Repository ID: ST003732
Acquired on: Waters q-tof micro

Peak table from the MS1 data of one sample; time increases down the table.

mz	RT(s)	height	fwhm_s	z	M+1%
620.597	356	4.0e3	2	1	32
804.574	356	2.2e3	2	-	-
791.560	356	1.9e3	11	-	-
786.603	356	1.9e3	3	-	-
899.658	356	1.4e3	3	1	57
642.579	356	6.7e3	3	1	39
602.586	356	5.9e3	3	1	63
664.588	356	4.2e3	2	1	48
659.562	356	1.7e3	2	-	-
679.653	356	1.7e3	3	1	29
647.563	356	1.4e3	2	1	33
892.672	356	1.4e3	3	1	43
846.674	356	1.1e4	2	1	54
685.516	356	4.8e3	3	1	50
630.616	356	4.0e3	3	1	41
997.741	356	1.3e3	2	-	-
648.628	356	6.4e3	2	1	37
826.625	356	4.5e3	3	1	74
770.569	356	3.9e3	3	-	-
708.508	356	3.1e3	16	-	-
824.613	356	3.0e3	1	-	-
869.742	356	2.5e3	3	1	38
670.550	356	2.3e3	2	-	-
711.530	356	1.9e3	2	1	41
817.642	356	1.6e3	1	-	-
854.709	357	2.7e3	2	1	48
946.729	357	1.6e3	1	-	-
690.602	357	1.6e3	3	1	47
607.564	357	1.5e3	2	-	-
326.382	357	1.4e3	1	-	-
693.515	357	1.4e3	2	1	44
828.709	357	3.3e3	2	-	-
695.552	357	2.4e3	3	1	46
890.653	357	1.9e3	2	1	46
693.526	357	1.7e3	2	1	35
677.547	357	1.6e3	1	1	48
818.580	357	1.3e3	3	-	-
796.583	357	2.8e3	5	1	48
704.657	357	2.4e3	1	-	-
858.677	357	1.4e3	2	1	34
826.634	357	6.6e3	2	-	-
920.709	357	4.3e3	5	1	54
874.663	357	2.3e3	2	1	57
804.648	357	2.0e3	4	-	-
721.509	357	2.8e3	4	-	-
771.567	357	1.5e3	1	-	-
647.498	358	2.6e3	4	1	35
789.650	358	1.4e3	2	-	-
631.526	358	2.5e3	2	1	34
673.516	358	1.6e3	2	1	35
840.692	358	2.9e3	3	-	-
790.559	358	4.3e3	12	-	-
828.680	358	1.8e3	2	-	-
626.570	358	1.4e3	2	-	-
905.669	359	5.6e3	3	1	73
801.617	359	4.2e3	2	-	-
669.527	359	2.3e3	3	-	-
878.665	359	2.1e3	1	-	-
830.664	359	9.7e3	4	1	54
852.668	359	5.3e3	2	-	-
604.602	359	1.8e3	3	1	39
869.698	359	1.8e3	2	-	-
766.655	359	8.7e3	2	1	58
822.620	359	8.5e3	4	1	57
849.634	359	1.5e3	2	-	-
807.649	360	1.0e4	3	-	-
836.670	360	4.3e3	2	-	-
810.671	360	3.7e3	2	-	-
842.712	360	3.1e3	2	1	41
653.546	360	2.0e3	1	1	44
791.569	360	1.7e3	3	-	-
826.660	360	7.4e3	3	-	-
850.665	360	5.1e3	3	1	65
1022.752	360	1.6e3	2	-	-
690.647	360	1.6e3	1	-	-
786.604	360	1.3e3	2	-	-
802.654	360	3.0e3	2	-	-
882.688	360	2.3e3	5	1	57
684.568	360	8.9e3	2	1	48
646.612	360	8.1e3	3	1	51
848.633	360	2.3e3	2	-	-
852.631	360	1.8e3	2	-	-
704.664	360	7.6e3	2	1	49
858.688	360	2.2e3	3	-	-
709.519	360	1.5e3	3	-	-
338.342	361	2.6e3	20	-	-
883.697	361	1.9e3	3	-	-
832.235	361	1.5e3	3	1	71
786.624	361	1.5e3	1	-	-
802.700	361	1.5e3	2	-	-
801.664	361	6.4e3	4	-	-
946.720	361	3.7e3	2	-	-
972.744	361	2.3e3	3	1	75
842.720	361	1.8e3	3	-	-
904.698	361	1.7e3	3	-	-
854.651	361	1.4e3	2	-	-
880.673	361	1.3e3	2	-	-
800.648	361	8.5e3	3	-	-
905.682	361	1.4e3	1	-	-
722.510	361	1.9e3	2	-	-
944.709	361	6.3e3	2	1	64
644.597	362	3.7e3	2	1	53
811.667	362	6.6e3	3	1	53
850.676	362	4.2e3	2	-	-
841.711	362	3.6e3	4	-	-
695.554	362	3.3e3	3	-	-
660.568	362	2.2e3	3	1	39
947.726	362	1.9e3	4	-	-
849.676	362	4.4e3	3	-	-
711.532	362	4.4e3	2	-	-
622.612	362	4.3e3	3	1	45
690.604	362	2.7e3	2	1	53
774.622	362	5.9e3	3	1	51
805.651	362	2.9e3	2	1	62
642.576	363	1.6e3	3	-	-
791.561	363	1.5e3	4	1	41
878.698	364	1.0e4	3	1	62
920.708	364	3.9e3	4	-	-
826.648	364	3.6e3	6	-	-
593.598	364	3.2e3	3	-	-
671.612	364	1.9e3	3	1	33
666.638	364	1.5e3	3	-	-
712.377	364	1.4e3	2	-	-
946.714	364	1.4e3	1	-	-
596.598	364	4.2e3	2	1	41
686.582	364	2.9e3	3	-	-
634.553	364	1.8e3	2	-	-
841.610	365	1.6e3	1	-	-
883.694	365	1.5e3	1	-	-
874.665	365	4.9e3	2	1	50
918.692	365	4.9e3	3	1	56
710.384	365	3.7e3	8	-	-
618.576	365	2.3e3	2	1	52
892.651	365	2.0e3	2	-	-
753.408	365	2.0e3	2	-	-
594.601	365	1.5e3	2	-	-
664.582	365	1.4e3	4	-	-
656.595	365	5.5e3	3	-	-
839.642	365	2.2e3	3	-	-
841.643	365	1.8e3	1	1	44
892.639	365	1.6e3	4	-	-
761.595	365	1.3e3	2	1	78
685.510	365	1.3e3	4	-	-
692.667	365	4.4e3	2	1	38
672.569	365	4.4e3	2	1	54
894.691	365	3.2e3	1	1	68
634.610	365	3.2e3	3	1	41
891.655	365	2.7e3	2	-	-
840.629	365	2.1e3	2	-	-
706.678	365	1.7e3	6	1	46
657.594	366	3.2e3	3	1	41
635.620	366	2.5e3	2	1	35
856.690	366	2.1e3	2	1	56
184.074	366	1.4e3	3	-	-
834.675	366	7.9e3	3	1	58
616.601	366	7.4e3	3	-	-
651.648	366	1.8e3	3	1	21
618.602	366	1.3e3	3	-	-
829.692	366	9.5e3	7	-	-
790.560	366	6.0e3	3	1	43
850.663	366	4.2e3	2	1	51
860.718	366	1.4e3	2	-	-
786.604	366	1.3e3	6	-	-
812.697	366	1.1e4	2	1	76
798.636	366	5.1e3	2	1	45
840.576	366	1.4e3	2	1	68
788.616	366	2.5e3	5	-	-
844.655	366	2.1e3	2	1	77
622.621	366	1.4e3	2	-	-
838.556	366	1.3e3	3	1	84
721.507	367	3.7e3	16	-	-
784.620	367	3.1e3	3	1	56
695.533	367	1.5e3	2	-	-
649.631	367	4.5e3	4	-	-
814.624	367	3.2e3	3	1	38
809.625	367	2.3e3	1	-	-
707.694	367	1.9e3	3	-	-
850.683	367	2.4e3	2	-	-
670.610	368	5.2e3	4	1	52
686.585	368	3.9e3	3	-	-
706.681	368	3.1e3	3	-	-
648.627	368	8.5e3	6	-	-
808.617	368	4.4e3	3	-	-
712.382	368	1.9e3	5	1	22
758.606	368	8.0e3	5	1	48
752.408	368	4.3e3	9	-	-
830.684	368	1.9e3	2	1	68
810.617	368	1.5e3	3	-	-
709.380	369	8.4e3	8	-	-
808.664	369	3.9e3	1	-	-
786.676	369	2.9e3	2	-	-
777.417	369	1.9e3	8	1	48
582.552	369	1.6e3	4	-	-
604.533	369	3.2e3	3	-	-
762.593	369	1.3e3	3	-	-
711.380	369	4.7e3	8	-	-
563.539	369	4.1e3	3	-	-
750.407	369	8.4e3	8	1	46
581.549	369	3.7e3	4	-	-
722.507	369	1.6e3	5	-	-
603.532	369	7.8e3	4	-	-
619.510	369	6.8e3	3	-	-
656.595	369	2.8e3	3	-	-
1048.773	369	2.3e3	3	1	66
946.725	370	5.0e3	3	1	57
564.537	370	1.6e3	1	-	-
947.758	370	1.4e3	1	-	-
616.599	370	1.5e3	2	-	-
692.674	370	1.5e3	1	-	-
878.663	370	2.1e3	3	-	-
313.274	370	6.3e3	5	-	-
593.491	370	3.7e3	2	1	38
753.420	370	3.3e3	2	-	-
555.535	370	3.0e3	3	1	44
708.512	370	2.7e3	3	1	46
732.581	370	2.1e3	1	-	-
942.686	370	1.3e3	5	1	62
577.516	371	8.2e3	2	1	37
537.523	371	7.4e3	2	1	35
733.594	371	1.6e3	1	-	-
668.611	371	1.7e3	1	1	40
367.320	371	2.8e3	3	-	-
789.607	371	1.5e3	3	-	-
646.545	371	7.8e3	4	1	28
662.520	371	6.9e3	3	1	38
671.558	371	6.0e3	3	1	56
732.592	371	2.5e3	1	-	-
760.631	371	1.9e3	2	-	-
687.533	372	5.1e3	4	1	48
876.648	372	3.9e3	3	1	49
666.602	372	3.7e3	3	1	59
788.632	372	1.6e3	2	-	-
830.710	372	4.7e3	2	1	57
853.684	372	2.4e3	1	-	-
902.733	372	1.6e3	3	-	-
866.662	372	1.1e4	4	1	56
606.555	372	2.3e3	4	1	34
882.634	372	2.0e3	4	-	-
314.278	372	1.4e3	5	-	-
960.666	372	2.6e3	3	1	58
934.647	372	2.2e3	3	1	67
623.563	372	1.7e3	4	-	-
654.608	372	1.4e3	1	-	-
640.587	372	9.8e3	4	1	49
928.746	372	2.5e3	3	-	-
836.634	372	2.2e3	3	-	-
853.665	372	1.5e3	3	-	-
798.679	373	6.2e3	3	-	-
632.636	373	4.9e3	3	1	46
605.549	373	4.9e3	4	-	-
579.532	373	4.9e3	3	1	49
339.289	373	3.7e3	3	-	-
780.670	373	2.6e3	3	1	62
919.695	373	1.6e3	3	-	-
690.685	373	1.6e3	3	1	51
186.221	373	1.4e3	9	-	-
341.305	373	7.1e3	3	-	-
614.572	373	5.5e3	2	1	46
663.524	373	2.2e3	2	-	-
760.614	374	4.3e3	3	-	-
918.693	374	3.0e3	3	-	-
895.726	374	1.6e3	2	-	-
837.665	374	1.6e3	3	-	-
658.615	374	1.5e3	3	-	-
338.344	374	2.2e3	4	1	27
799.685	374	2.0e3	1	-	-
916.679	374	1.7e3	2	1	53
827.698	374	1.6e3	1	-	-
772.273	374	9.3e3	2	1	74
879.685	374	2.2e3	3	1	40
788.617	374	1.8e3	3	1	68
817.701	374	1.6e3	2	-	-
863.698	374	6.3e3	3	1	63
636.628	374	2.9e3	5	-	-
775.269	374	2.7e3	2	1	47
1075.784	374	1.5e3	3	-	-
825.680	375	1.4e3	3	-	-
878.714	375	3.1e3	5	-	-
974.747	375	4.5e3	2	1	54
666.607	375	2.0e3	1	-	-
636.648	375	1.6e3	2	-	-
803.697	375	5.9e3	3	1	63
819.199	375	2.1e3	1	-	-
637.632	375	1.4e3	5	-	-
819.344	375	1.3e3	2	-	-
841.147	376	1.0e4	3	1	26
925.617	376	3.9e3	4	1	50
976.621	376	3.7e3	3	1	65
924.608	376	3.4e3	4	-	-
837.637	376	2.2e3	1	2	70
819.514	376	1.6e3	2	-	-
877.719	376	8.1e3	4	-	-
819.582	376	1.7e3	3	-	-
902.617	376	1.4e3	1	1	63
854.698	376	5.2e3	2	-	-
656.584	376	3.0e3	3	1	46
859.624	376	2.1e3	3	-	-
872.686	377	2.1e3	3	-	-
866.687	377	3.9e3	3	-	-
839.159	377	1.7e3	2	1	53
1050.783	377	1.4e3	3	-	-
892.679	377	2.9e3	3	-	-
682.595	377	1.7e3	3	1	44
1026.774	378	1.6e3	3	-	-
922.650	378	1.5e3	2	-	-
822.688	378	1.4e3	1	-	-
867.675	378	1.3e3	1	-	-
878.668	378	4.3e3	3	1	68
184.074	378	4.3e3	2	-	-
651.640	378	1.4e3	2	-	-
743.042	378	1.3e3	2	-	-
1024.775	378	5.9e3	3	1	60
973.652	378	2.1e3	3	-	-
612.607	378	1.6e3	2	1	41
678.006	379	2.7e3	2	2	82
692.665	379	6.4e3	3	1	39
842.720	379	4.1e3	1	-	-
850.635	379	2.6e3	3	-	-
857.644	379	1.5e3	2	-	-
693.665	379	3.1e3	1	-	-
760.582	379	2.3e3	13	-	-
846.681	379	1.6e3	4	1	25
743.059	379	1.4e3	2	-	-
790.668	379	4.5e3	2	1	42
674.645	379	2.3e3	2	1	58
657.640	379	2.2e3	2	-	-
791.657	379	1.5e3	2	-	-
946.722	379	1.4e3	3	1	45
674.638	380	2.7e3	2	1	49
851.644	380	1.7e3	1	-	-
976.752	380	1.4e3	2	1	29
858.679	380	1.3e3	2	-	-
696.622	380	2.3e3	4	1	46
842.733	380	1.8e3	2	-	-
689.585	380	1.5e3	4	-	-
810.671	380	1.3e3	4	-	-
948.740	380	7.8e3	3	1	54
656.628	380	2.5e3	3	-	-
904.707	380	1.4e3	2	-	-
852.648	381	7.2e3	3	-	-
708.615	381	1.4e3	4	-	-
923.730	381	2.4e3	9	-	-
906.257	381	1.4e3	2	1	89
842.716	381	2.0e3	3	-	-
1076.801	381	1.5e3	1	1	75
660.568	381	9.7e3	2	1	50
860.695	381	3.5e3	3	1	49
622.612	382	9.4e3	2	1	48
680.667	382	9.1e3	2	1	45
666.650	382	1.7e3	2	-	-
824.613	382	1.6e3	4	-	-
880.715	382	6.5e3	2	1	49
1050.788	383	6.1e3	3	1	68
859.698	383	3.8e3	3	-	-
974.755	384	8.6e3	6	1	70
858.695	384	7.8e3	3	-	-
1001.776	384	7.5e3	3	1	40
884.709	384	6.7e3	3	1	51
843.729	384	3.9e3	3	1	56
896.703	384	3.0e3	3	-	-
338.342	384	2.7e3	47	-	-
880.691	385	1.6e3	2	-	-
828.668	385	3.3e3	4	-	-
976.753	385	1.7e3	1	-	-
633.638	385	1.4e3	3	-	-
1000.771	385	1.0e4	3	-	-
870.747	385	3.6e3	1	1	49
632.627	385	3.5e3	5	1	28
854.691	385	3.4e3	3	1	58
902.658	385	1.5e3	2	-	-
972.740	385	3.7e3	2	1	51
897.714	385	1.8e3	3	-	-
842.711	386	1.4e3	3	-	-
708.508	386	2.5e3	14	-	-
815.613	386	1.8e3	3	1	71
831.587	386	2.9e3	3	-	-
810.657	386	2.8e3	4	1	74
784.643	386	2.5e3	3	-	-
789.598	386	2.3e3	2	-	-
828.678	387	3.0e3	3	-	-
805.568	387	2.5e3	3	1	74
818.648	387	1.8e3	2	-	-
825.670	387	1.8e3	2	-	-
832.591	387	1.7e3	3	1	45
790.613	387	1.4e3	3	1	37
948.734	387	2.6e3	3	1	66
785.646	387	1.8e3	1	1	51
974.765	387	1.3e3	2	-	-
854.700	387	1.5e3	2	-	-
855.663	387	1.3e3	1	-	-
832.681	388	6.0e3	2	1	46
839.696	388	5.1e3	2	1	53
694.682	388	4.6e3	2	1	44
1026.786	388	4.1e3	2	1	52
906.727	388	1.5e3	3	1	66
856.716	388	3.9e3	4	1	47
946.725	389	5.3e3	3	1	61
631.622	389	2.8e3	2	-	-
706.680	389	2.6e3	2	1	32
649.629	389	1.9e3	2	-	-
